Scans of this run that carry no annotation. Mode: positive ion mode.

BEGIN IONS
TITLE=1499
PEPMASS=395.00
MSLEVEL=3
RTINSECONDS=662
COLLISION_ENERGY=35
153.48 100
240.57 80
END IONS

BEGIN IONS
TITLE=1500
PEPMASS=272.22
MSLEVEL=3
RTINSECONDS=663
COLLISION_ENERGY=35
130.11 6
144.78 4
198.12 10
199.20 6
199.93 8
200.71 5
210.19 2
228.25 5
254.13 100
255.15 18
END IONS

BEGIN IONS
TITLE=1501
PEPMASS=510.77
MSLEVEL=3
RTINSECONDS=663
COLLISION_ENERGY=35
330.82 11
390.93 100
420.92 37
441.80 3
450.74 30
END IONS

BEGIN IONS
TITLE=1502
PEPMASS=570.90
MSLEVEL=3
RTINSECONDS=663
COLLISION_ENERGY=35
353.64 6
421.15 6
450.58 33
451.36 31
510.86 100
END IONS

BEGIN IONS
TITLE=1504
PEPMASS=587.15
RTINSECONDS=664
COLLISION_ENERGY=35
407.02 12
519.26 100
541.27 4
END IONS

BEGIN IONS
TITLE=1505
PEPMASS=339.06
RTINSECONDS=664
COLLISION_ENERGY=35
271.06 100
END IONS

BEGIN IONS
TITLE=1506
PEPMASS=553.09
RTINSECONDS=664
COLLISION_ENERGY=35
164.92 4
253.15 3
271.13 50
326.91 3
373.07 100
391.10 51
433.08 20
463.17 15
493.20 23
517.24 3
519.27 86
530.35 3
535.18 44
END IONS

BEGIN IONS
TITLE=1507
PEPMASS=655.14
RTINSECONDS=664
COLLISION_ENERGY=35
519.26 100
587.10 41
609.15 13
637.12 2
END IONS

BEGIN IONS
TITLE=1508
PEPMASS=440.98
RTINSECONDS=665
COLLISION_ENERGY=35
191.25 3
252.98 2
260.33 6
261.01 16
271.06 68
272.15 100
288.84 5
293.15 5
294.18 8
311.58 5
321.01 4
343.10 3
384.27 2
390.72 3
418.28 3
422.10 8
423.09 25
431.00 3
432.97 7
END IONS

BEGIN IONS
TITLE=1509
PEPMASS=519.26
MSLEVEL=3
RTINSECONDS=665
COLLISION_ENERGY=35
253.07 7
254.09 3
271.08 100
501.27 3
502.22 2
END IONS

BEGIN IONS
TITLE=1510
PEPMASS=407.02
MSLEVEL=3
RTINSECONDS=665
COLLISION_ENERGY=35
237.04 4
244.97 36
262.96 8
287.01 39
317.17 7
328.98 8
347.15 20
370.95 11
389.08 100
END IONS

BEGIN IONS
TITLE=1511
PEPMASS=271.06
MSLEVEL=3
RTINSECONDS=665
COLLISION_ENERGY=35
144.98 2
198.02 15
200.00 7
209.06 3
210.16 2
227.15 11
253.09 100
254.12 33
END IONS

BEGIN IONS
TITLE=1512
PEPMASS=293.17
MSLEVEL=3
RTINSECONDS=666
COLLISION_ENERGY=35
185.99 3
222.01 3
264.05 100
276.18 20
END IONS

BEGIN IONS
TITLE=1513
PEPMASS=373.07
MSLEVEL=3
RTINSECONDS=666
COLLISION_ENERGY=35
90.56 2
164.84 100
253.00 8
356.11 5
END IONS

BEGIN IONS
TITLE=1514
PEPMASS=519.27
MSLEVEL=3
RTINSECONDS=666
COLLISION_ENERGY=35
253.09 13
254.17 2
271.09 100
293.22 6
501.34 6
END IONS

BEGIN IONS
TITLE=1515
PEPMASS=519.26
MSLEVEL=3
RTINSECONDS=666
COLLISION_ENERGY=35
253.07 9
271.08 100
293.12 3
501.36 3
END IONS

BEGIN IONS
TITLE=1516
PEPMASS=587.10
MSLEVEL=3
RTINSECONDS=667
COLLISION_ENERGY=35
519.29 100
541.48 3
END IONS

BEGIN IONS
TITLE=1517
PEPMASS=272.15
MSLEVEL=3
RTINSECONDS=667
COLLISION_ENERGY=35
199.18 5
201.28 4
228.18 5
237.19 3
254.05 100
255.19 5
END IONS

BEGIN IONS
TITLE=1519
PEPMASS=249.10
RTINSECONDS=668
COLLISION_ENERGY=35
111.88 100
159.90 17
177.49 3
178.12 13
231.05 5
232.10 84
END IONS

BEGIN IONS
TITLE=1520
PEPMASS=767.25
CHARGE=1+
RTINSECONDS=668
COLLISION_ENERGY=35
519.31 100
668.97 2
END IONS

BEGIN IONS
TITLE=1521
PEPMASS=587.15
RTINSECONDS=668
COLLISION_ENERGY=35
391.09 6
488.76 16
519.34 100
541.26 4
563.61 2
END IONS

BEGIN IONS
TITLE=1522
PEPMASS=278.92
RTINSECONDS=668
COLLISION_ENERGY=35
180.84 3
232.84 100
260.95 17
END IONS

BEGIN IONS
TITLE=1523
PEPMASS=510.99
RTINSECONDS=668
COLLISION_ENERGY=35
271.10 10
391.03 60
413.16 15
464.82 19
493.03 100
END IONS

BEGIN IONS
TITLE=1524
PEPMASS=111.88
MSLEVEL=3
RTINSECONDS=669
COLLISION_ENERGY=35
95.07 100
END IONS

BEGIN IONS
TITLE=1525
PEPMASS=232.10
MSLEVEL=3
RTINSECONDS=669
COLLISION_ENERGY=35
159.96 100
198.59 12
END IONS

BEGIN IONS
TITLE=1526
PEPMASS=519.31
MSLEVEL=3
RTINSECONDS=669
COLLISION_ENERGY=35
198.05 2
253.10 7
254.14 3
271.09 100
293.27 3
501.20 3
502.26 2
END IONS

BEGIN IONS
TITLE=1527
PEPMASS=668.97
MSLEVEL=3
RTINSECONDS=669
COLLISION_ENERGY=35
259.65 8
268.87 7
412.47 18
571.08 72
630.75 27
632.89 2
650.81 100
END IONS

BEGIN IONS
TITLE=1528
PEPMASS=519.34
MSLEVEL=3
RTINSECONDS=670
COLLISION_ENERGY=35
253.10 6
271.14 100
293.38 8
448.36 4
451.15 7
491.13 2
502.40 5
END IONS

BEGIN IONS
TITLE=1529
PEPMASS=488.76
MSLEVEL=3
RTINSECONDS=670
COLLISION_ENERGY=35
391.02 100
END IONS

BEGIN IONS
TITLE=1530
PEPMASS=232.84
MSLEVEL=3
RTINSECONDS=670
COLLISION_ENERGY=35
164.84 100
186.90 3
END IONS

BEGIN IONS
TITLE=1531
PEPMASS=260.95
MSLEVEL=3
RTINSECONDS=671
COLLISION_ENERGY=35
78.96 100
END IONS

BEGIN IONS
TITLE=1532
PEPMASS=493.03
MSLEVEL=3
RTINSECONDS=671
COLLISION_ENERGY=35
253.16 6
254.18 3
266.96 10
271.07 100
284.92 23
373.13 11
390.88 12
475.11 10
END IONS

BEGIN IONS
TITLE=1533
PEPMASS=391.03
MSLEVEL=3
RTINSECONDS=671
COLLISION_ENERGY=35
271.18 100
373.13 24
END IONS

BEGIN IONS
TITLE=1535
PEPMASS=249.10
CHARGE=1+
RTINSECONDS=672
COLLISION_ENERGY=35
111.89 100
160.00 16
177.86 16
180.85 2
231.00 3
232.12 79
END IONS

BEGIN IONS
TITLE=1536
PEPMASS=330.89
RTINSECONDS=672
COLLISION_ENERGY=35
271.20 3
284.90 100
END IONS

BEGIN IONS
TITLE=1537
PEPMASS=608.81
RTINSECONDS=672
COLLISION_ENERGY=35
249.18 3
510.98 100
549.06 2
559.03 3
572.93 2
585.19 5
590.12 2
590.89 4
599.63 3
END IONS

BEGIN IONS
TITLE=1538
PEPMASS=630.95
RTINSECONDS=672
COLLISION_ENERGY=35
391.13 3
533.06 100
612.96 9
END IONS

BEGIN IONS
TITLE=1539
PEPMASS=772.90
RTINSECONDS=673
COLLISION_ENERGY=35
657.18 4
675.06 100
683.83 2
726.77 2
736.94 5
749.78 3
754.90 51
END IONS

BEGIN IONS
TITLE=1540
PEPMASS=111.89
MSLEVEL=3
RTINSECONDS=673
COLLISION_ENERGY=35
94.84 100
END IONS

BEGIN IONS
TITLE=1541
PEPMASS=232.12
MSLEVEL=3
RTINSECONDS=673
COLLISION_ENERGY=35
160.02 100
END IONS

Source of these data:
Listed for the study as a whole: food metagenome, blank sample
Mass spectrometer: LTQ-FT (Thermo Fisher Scientific)
Sample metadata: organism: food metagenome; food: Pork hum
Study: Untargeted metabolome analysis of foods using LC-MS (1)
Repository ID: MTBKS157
